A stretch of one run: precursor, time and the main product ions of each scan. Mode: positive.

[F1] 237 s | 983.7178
  (337.257,125)
  (355.266,122)
  (357.280,117)
  (358.282,51)
  (369.281,999)
  (370.283,143)
  (387.288,179)
  (388.291,46)
  (409.251,44)
  (427.345,48)
  (471.346,52)
  (499.339,145)
  (511.338,115)
  (515.319,47)
  (533.318,45)
  (557.378,51)
  (615.416,58)
  (671.457,60)

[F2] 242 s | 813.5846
  (337.235,272)
  (397.272,102)
  (499.340,999)
  (500.343,330)
  (501.346,63)

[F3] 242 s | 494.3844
  (147.118,78)
  (149.133,118)
  (161.133,121)
  (163.149,88)
  (175.147,109)
  (181.125,52)
  (195.139,101)
  (201.164,70)
  (207.138,49)
  (215.178,88)
  (221.071,87)
  (221.152,49)
  (239.079,57)
  (243.213,50)
  (247.168,59)
  (275.201,110)
  (357.280,999)
  (358.283,278)

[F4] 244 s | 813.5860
  (337.236,260)
  (338.239,52)
  (397.272,96)
  (499.340,999)
  (500.343,314)
  (501.347,56)

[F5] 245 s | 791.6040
  (149.132,46)
  (153.127,58)
  (161.132,46)
  (177.164,320)
  (178.168,48)
  (195.139,48)
  (195.174,708)
  (196.178,115)
  (213.186,382)
  (214.188,53)
  (275.201,74)
  (315.253,50)
  (339.267,50)
  (357.279,999)
  (358.282,288)
  (359.285,51)
  (436.304,108)
  (481.313,65)

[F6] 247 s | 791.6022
  (149.133,49)
  (175.148,45)
  (177.164,313)
  (178.167,48)
  (181.159,50)
  (195.137,51)
  (195.175,691)
  (196.178,99)
  (201.165,47)
  (213.186,347)
  (214.188,62)
  (275.200,66)
  (315.255,59)
  (339.269,54)
  (357.280,999)
  (358.283,248)
  (359.288,46)
  (481.315,66)

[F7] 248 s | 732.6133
  (256.264,999)
  (257.267,174)
  (357.280,117)
  (378.298,165)

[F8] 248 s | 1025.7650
  (147.040,113)
  (337.251,78)
  (355.262,102)
  (357.281,96)
  (359.217,999)
  (360.223,142)
  (375.189,53)
  (378.300,110)
  (411.327,602)
  (412.331,172)
  (413.340,50)
  (415.215,65)
  (429.336,453)
  (430.340,125)
  (496.331,176)
  (499.287,52)
  (708.513,58)
  (711.471,73)

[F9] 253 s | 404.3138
  (147.118,43)
  (159.118,53)
  (191.180,42)
  (226.216,159)
  (227.222,42)
  (244.227,999)
  (245.230,128)
  (302.245,301)
  (303.250,116)
  (369.277,86)
  (404.314,407)

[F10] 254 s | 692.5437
  (349.273,70)
  (350.268,239)
  (351.271,56)
  (365.267,999)
  (366.272,234)

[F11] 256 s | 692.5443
  (349.273,58)
  (350.268,260)
  (351.268,54)
  (365.267,999)
  (366.271,233)

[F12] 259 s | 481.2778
  (149.133,37)
  (167.145,40)
  (189.009,35)
  (239.127,187)
  (251.125,117)
  (265.141,676)
  (266.145,77)
  (279.164,45)
  (308.142,32)
  (315.180,37)
  (324.325,63)
  (353.194,328)
  (354.201,65)
  (379.209,514)
  (380.213,132)
  (481.279,999)

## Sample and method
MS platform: maXis
Preparation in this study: Chemically synthesized acyl ester mixtures; LC-MS/MS on Bruker maXis HD Q-ToF, Kinetex polar C18 column, water/acetonitrile with 0.1% formic acid gradient, positive mode.
Run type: standard
Material: synthetic acyl ester mixture with fatty acid C5:0
Method: LC-MS/MS, maXis Q-ToF, positive mode
Data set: Synthetic mixtures of acyl esters
MassIVE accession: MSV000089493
